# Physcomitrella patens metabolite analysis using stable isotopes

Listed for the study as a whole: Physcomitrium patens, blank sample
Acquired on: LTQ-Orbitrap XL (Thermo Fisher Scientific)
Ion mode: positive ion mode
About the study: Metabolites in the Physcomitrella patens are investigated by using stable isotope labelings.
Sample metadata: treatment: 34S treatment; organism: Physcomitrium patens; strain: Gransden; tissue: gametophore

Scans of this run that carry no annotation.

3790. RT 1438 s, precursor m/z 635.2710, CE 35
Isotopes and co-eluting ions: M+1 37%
peakList:
  399.309: 11
  400.289: 14
  445.190: 11
  454.187: 24
  455.262: 39
  456.352: 35
  470.253: 12
  471.308: 26
  472.253: 58
  473.245: 79
  474.283: 80
  481.229: 25
  482.252: 29
  499.210: 34
  500.350: 40
  573.302: 10
  589.364: 24
  590.244: 80
  591.278: 290
  601.267: 23
  607.522: 13
  608.337: 85
  609.229: 218
  618.344: 309
  619.251: 1000

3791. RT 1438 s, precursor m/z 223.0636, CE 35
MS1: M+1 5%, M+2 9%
peakList:
  207.056: 1000
  209.133: 92

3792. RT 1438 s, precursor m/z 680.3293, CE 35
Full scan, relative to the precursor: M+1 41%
peakList:
  617.273: 12
  635.135: 1000
  635.815: 10
  662.128: 13

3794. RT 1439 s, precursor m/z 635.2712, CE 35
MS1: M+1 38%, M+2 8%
peakList:
  398.243: 15
  444.303: 16
  454.175: 50
  455.209: 17
  470.305: 30
  471.513: 22
  472.217: 81
  473.297: 27
  480.198: 45
  498.184: 44
  589.242: 192
  590.266: 77
  599.248: 23
  607.219: 182
  608.344: 50
  617.184: 1000
  618.256: 228

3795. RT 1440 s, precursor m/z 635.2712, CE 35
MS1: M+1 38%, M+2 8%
peakList:
  235.218: 10
  399.278: 20
  427.270: 13
  444.251: 11
  445.270: 23
  453.311: 12
  454.285: 32
  455.216: 57
  470.205: 25
  471.251: 51
  472.154: 58
  473.236: 122
  480.362: 16
  481.274: 38
  498.331: 30
  499.153: 43
  572.337: 13
  589.368: 45
  590.300: 320
  600.339: 40
  607.318: 45
  608.226: 281
  617.393: 127
  618.294: 1000

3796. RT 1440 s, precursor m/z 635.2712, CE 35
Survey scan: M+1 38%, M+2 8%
peakList:
  399.361: 12
  400.236: 13
  445.274: 12
  446.218: 13
  454.322: 26
  455.222: 39
  456.302: 52
  470.379: 18
  471.346: 30
  472.270: 79
  473.222: 81
  474.199: 112
  481.215: 29
  482.338: 37
  498.401: 10
  499.211: 32
  500.233: 49
  589.482: 25
  590.251: 106
  591.268: 312
  601.261: 32
  607.123: 18
  608.192: 122
  609.296: 273
  617.486: 59
  618.433: 361
  619.239: 1000

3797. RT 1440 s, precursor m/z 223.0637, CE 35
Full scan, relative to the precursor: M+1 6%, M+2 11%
peakList:
  207.078: 1000
  209.040: 82

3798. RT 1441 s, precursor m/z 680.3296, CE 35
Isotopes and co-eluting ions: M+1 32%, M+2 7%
peakList:
  635.145: 1000
  662.141: 15

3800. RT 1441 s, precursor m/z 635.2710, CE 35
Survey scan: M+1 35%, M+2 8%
peakList:
  398.195: 17
  426.284: 11
  444.273: 14
  454.202: 50
  455.325: 17
  470.164: 34
  471.490: 18
  472.213: 109
  473.222: 35
  480.199: 47
  481.372: 13
  498.195: 57
  499.278: 11
  589.216: 207
  590.309: 88
  599.240: 24
  600.249: 11
  607.213: 200
  608.232: 56
  617.192: 1000
  618.269: 228

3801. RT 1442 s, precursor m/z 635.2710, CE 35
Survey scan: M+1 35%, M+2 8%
peakList:
  398.314: 12
  399.229: 16
  427.316: 12
  445.438: 18
  453.345: 15
  454.399: 32
  455.341: 59
  470.248: 17
  471.225: 52
  472.368: 66
  473.331: 94
  480.226: 18
  481.343: 45
  498.177: 26
  499.215: 67
  572.362: 12
  589.764: 95
  590.385: 278
  600.280: 40
  608.097: 321
  617.706: 207
  618.329: 1000

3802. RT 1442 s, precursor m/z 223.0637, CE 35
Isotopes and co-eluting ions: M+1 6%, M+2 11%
peakList:
  207.059: 1000
  209.109: 109

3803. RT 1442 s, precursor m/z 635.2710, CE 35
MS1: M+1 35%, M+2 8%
peakList:
  399.281: 13
  400.375: 10
  428.284: 10
  445.167: 19
  446.331: 13
  454.334: 30
  455.330: 39
  456.328: 45
  470.106: 19
  471.414: 36
  472.249: 65
  473.201: 95
  474.261: 92
  480.388: 11
  481.262: 31
  482.153: 34
  498.168: 16
  499.213: 41
  500.205: 76
  589.345: 21
  590.447: 113
  591.307: 301
  601.268: 32
  607.208: 13
  608.237: 97
  609.209: 288
  617.364: 40
  618.480: 412
  619.272: 1000

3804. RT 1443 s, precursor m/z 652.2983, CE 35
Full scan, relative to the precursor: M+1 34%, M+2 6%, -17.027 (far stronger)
peakList:
  386.302: 21
  403.957: 27
  414.254: 37
  415.221: 49
  445.415: 12
  454.207: 19
  455.037: 33
  472.111: 36
  473.081: 38
  481.098: 20
  484.120: 16
  485.112: 32
  497.079: 27
  499.256: 25
  509.294: 16
  514.100: 12
  515.109: 47
  606.029: 40
  606.742: 11
  616.270: 101
  624.296: 91
  634.139: 1000
  635.283: 64
  643.527: 15

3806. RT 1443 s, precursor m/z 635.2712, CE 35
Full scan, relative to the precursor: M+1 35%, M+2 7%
peakList:
  398.265: 15
  426.252: 12
  444.385: 18
  454.230: 49
  455.323: 20
  470.126: 37
  471.393: 19
  472.180: 109
  473.289: 30
  480.200: 51
  481.286: 11
  498.145: 81
  499.255: 21
  589.269: 213
  590.294: 79
  599.312: 25
  607.223: 206
  608.264: 60
  617.236: 1000
  618.242: 241

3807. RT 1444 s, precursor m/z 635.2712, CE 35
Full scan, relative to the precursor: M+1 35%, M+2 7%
peakList:
  398.254: 11
  399.213: 14
  427.370: 11
  445.344: 18
  453.251: 13
  454.234: 28
  455.233: 59
  470.307: 17
  471.211: 33
  472.241: 63
  473.212: 111
  480.266: 21
  481.362: 45
  498.182: 38
  499.282: 66
  572.218: 13
  590.157: 329
  600.342: 36
  607.477: 77
  608.246: 265
  617.182: 72
  618.242: 1000

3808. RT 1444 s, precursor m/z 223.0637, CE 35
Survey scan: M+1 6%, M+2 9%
peakList:
  207.098: 1000
  208.979: 86

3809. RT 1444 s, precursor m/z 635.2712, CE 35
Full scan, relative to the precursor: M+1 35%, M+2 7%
peakList:
  399.353: 12
  400.342: 16
  428.263: 12
  454.172: 29
  455.279: 27
  456.315: 58
  471.192: 14
  472.273: 59
  473.239: 52
  474.206: 89
  481.447: 24
  482.232: 30
  499.224: 31
  500.246: 94
  573.414: 18
  589.311: 17
  590.489: 60
  591.336: 285
  601.303: 45
  608.292: 40
  609.246: 263
  617.103: 22
  618.642: 240
  619.270: 1000

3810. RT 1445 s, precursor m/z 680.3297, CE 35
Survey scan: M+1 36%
peakList:
  635.172: 1000
  662.194: 21

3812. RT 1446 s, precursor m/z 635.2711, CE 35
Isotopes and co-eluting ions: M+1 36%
peakList:
  398.208: 14
  426.252: 12
  444.265: 15
  454.285: 60
  455.216: 19
  470.101: 43
  471.407: 18
  472.267: 95
  473.185: 20
  480.232: 39
  481.328: 14
  498.187: 76
  499.292: 22
  589.278: 220
  590.332: 73
  599.216: 20
  607.191: 195
  608.178: 63
  617.211: 1000
  618.231: 251

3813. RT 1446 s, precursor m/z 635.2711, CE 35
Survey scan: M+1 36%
peakList:
  399.314: 14
  427.218: 13
  445.291: 25
  454.250: 34
  455.265: 62
  470.300: 15
  471.259: 37
  472.234: 52
  473.290: 117
  480.193: 15
  481.273: 47
  498.160: 27
  499.217: 86
  572.250: 11
  589.420: 32
  590.311: 299
  600.303: 32
  607.731: 95
  608.367: 235
  617.603: 105
  618.271: 1000

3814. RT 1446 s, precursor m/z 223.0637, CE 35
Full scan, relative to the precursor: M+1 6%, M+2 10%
peakList:
  207.077: 1000
  209.027: 82

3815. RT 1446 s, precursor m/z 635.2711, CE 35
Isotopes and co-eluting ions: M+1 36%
peakList:
  399.440: 10
  414.323: 16
  454.229: 28
  455.388: 35
  456.247: 60
  471.188: 18
  472.311: 49
  473.312: 71
  474.288: 87
  481.220: 22
  482.310: 32
  499.137: 37
  500.242: 111
  589.239: 17
  590.424: 68
  591.327: 287
  601.168: 45
  608.029: 47
  609.170: 271
  617.312: 25
  618.419: 145
  619.265: 1000

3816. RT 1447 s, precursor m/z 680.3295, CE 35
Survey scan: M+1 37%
peakList:
  635.090: 1000
  660.127: 15

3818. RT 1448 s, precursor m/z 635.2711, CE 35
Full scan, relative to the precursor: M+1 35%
peakList:
  398.300: 20
  426.244: 10
  444.257: 14
  454.267: 49
  455.318: 15
  470.158: 34
  471.350: 16
  472.295: 116
  473.215: 24
  480.220: 42
  498.114: 56
  499.221: 15
  589.294: 235
  590.367: 73
  599.284: 20
  607.281: 202
  608.325: 58
  617.236: 1000
  618.218: 224

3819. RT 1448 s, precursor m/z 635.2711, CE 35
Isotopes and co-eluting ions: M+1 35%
peakList:
  399.345: 16
  445.242: 15
  454.385: 30
  455.372: 49
  470.311: 17
  471.168: 33
  472.259: 60
  473.298: 101
  480.256: 13
  481.341: 38
  498.173: 26
  499.210: 53
  589.565: 73
  590.290: 250
  600.418: 30
  607.403: 55
  608.192: 234
  618.144: 1000

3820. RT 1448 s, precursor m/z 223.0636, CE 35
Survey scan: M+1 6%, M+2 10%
peakList:
  207.088: 1000
  208.997: 103

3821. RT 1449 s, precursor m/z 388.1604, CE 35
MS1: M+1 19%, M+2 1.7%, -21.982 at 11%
peakList:
  127.003: 106
  145.051: 23
  189.110: 58
  201.068: 25
  213.166: 222
  231.009: 576
  248.204: 74
  248.955: 227
  266.198: 54
  274.882: 11
  317.147: 99
  335.006: 1000
  352.229: 73
  353.032: 161
  370.245: 22

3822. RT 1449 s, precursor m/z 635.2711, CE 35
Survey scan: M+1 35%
peakList:
  400.362: 11
  414.286: 33
  455.273: 24
  456.224: 33
  472.185: 40
  473.216: 38
  474.263: 84
  481.225: 20
  482.196: 23
  499.156: 24
  500.183: 49
  573.260: 11
  589.209: 16
  590.181: 28
  591.349: 262
  601.266: 30
  608.685: 56
  609.309: 187
  617.428: 35
  619.186: 1000
  619.850: 14

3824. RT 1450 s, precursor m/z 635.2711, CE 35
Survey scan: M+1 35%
peakList:
  235.213: 14
  398.234: 12
  426.306: 11
  444.299: 17
  452.134: 10
  454.277: 49
  455.265: 13
  470.267: 32
  471.317: 14
  472.245: 111
  473.235: 27
  480.211: 38
  481.255: 11
  498.178: 51
  499.251: 14
  571.204: 11
  589.257: 221
  590.315: 77
  599.291: 19
  607.181: 203
  608.223: 67
  617.218: 1000
  618.251: 249

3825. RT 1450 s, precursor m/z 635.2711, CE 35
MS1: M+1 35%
peakList:
  398.254: 14
  399.307: 23
  444.162: 11
  445.377: 20
  453.257: 13
  454.315: 38
  455.326: 63
  470.195: 26
  471.231: 40
  472.236: 62
  473.212: 135
  480.388: 37
  481.334: 41
  498.189: 40
  499.161: 56
  572.362: 13
  589.484: 92
  590.276: 375
  600.315: 42
  607.380: 94
  608.240: 297
  617.741: 484
  618.355: 1000

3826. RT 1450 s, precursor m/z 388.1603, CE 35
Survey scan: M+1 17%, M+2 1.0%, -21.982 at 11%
peakList:
  127.108: 109
  145.093: 30
  189.154: 60
  201.055: 24
  213.180: 240
  231.095: 571
  248.218: 82
  249.039: 219
  266.066: 44
  275.111: 12
  291.197: 11
  317.156: 92
  334.975: 1000
  352.129: 34
  352.901: 195
  370.093: 14
  371.085: 16

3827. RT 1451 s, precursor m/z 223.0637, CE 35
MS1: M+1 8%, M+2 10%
peakList:
  207.103: 1000
  209.046: 82

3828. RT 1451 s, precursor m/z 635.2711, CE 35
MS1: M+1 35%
peakList:
  414.120: 37
  455.497: 21
  456.355: 13
  471.242: 13
  472.322: 23
  473.297: 40
  474.278: 52
  481.276: 10
  482.217: 28
  499.276: 15
  500.262: 30
  590.505: 23
  591.294: 171
  601.328: 24
  608.656: 45
  609.284: 118
  617.297: 23
  619.212: 1000

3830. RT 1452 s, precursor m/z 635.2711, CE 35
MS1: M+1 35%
peakList:
  398.228: 11
  454.214: 30
  470.150: 19
  472.168: 70
  473.335: 18
  480.246: 21
  481.177: 10
  498.222: 33
  589.280: 145
  590.292: 52
  599.330: 14
  607.244: 123
  608.283: 34
  617.209: 1000
  618.344: 272

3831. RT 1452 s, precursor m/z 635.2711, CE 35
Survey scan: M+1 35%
peakList:
  399.300: 11
  454.256: 11
  455.260: 35
  470.210: 14
  471.187: 19
  472.235: 34
  473.248: 66
  480.189: 11
  481.286: 27
  498.127: 15
  499.148: 36
  572.383: 11
  589.360: 35
  590.297: 193
  600.393: 20
  607.169: 31
  608.305: 172
  617.702: 284
  618.328: 1000

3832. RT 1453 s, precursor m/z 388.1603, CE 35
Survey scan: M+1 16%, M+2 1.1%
peakList:
  127.064: 104
  144.988: 27
  171.118: 10
  185.165: 11
  189.082: 69
  201.162: 24
  213.157: 289
  231.042: 615
  248.256: 95
  249.115: 217
  266.045: 60
  275.136: 14
  291.210: 16
  307.101: 13
  317.078: 101
  334.958: 1000
  352.434: 72
  353.071: 190
  354.939: 11
  370.115: 22
  371.066: 28
  372.965: 15

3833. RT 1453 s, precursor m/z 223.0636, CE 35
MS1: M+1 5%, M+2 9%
peakList:
  207.093: 1000
  209.174: 87

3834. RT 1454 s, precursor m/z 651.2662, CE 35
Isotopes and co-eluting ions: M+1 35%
peakList:
  472.279: 17
  498.160: 26
  514.158: 14
  605.290: 43
  615.247: 53
  623.240: 26
  632.590: 69
  633.229: 1000

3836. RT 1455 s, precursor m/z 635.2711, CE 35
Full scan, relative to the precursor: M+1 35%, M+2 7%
peakList:
  454.367: 13
  472.295: 26
  480.182: 13
  498.215: 19
  589.217: 55
  590.385: 30
  607.162: 65
  608.354: 21
  617.257: 1000
  618.267: 283

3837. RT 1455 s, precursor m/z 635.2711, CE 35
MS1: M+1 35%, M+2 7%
peakList:
  472.216: 12
  473.234: 24
  481.290: 13
  499.284: 11
  590.298: 75
  607.565: 16
  608.309: 94
  618.255: 1000
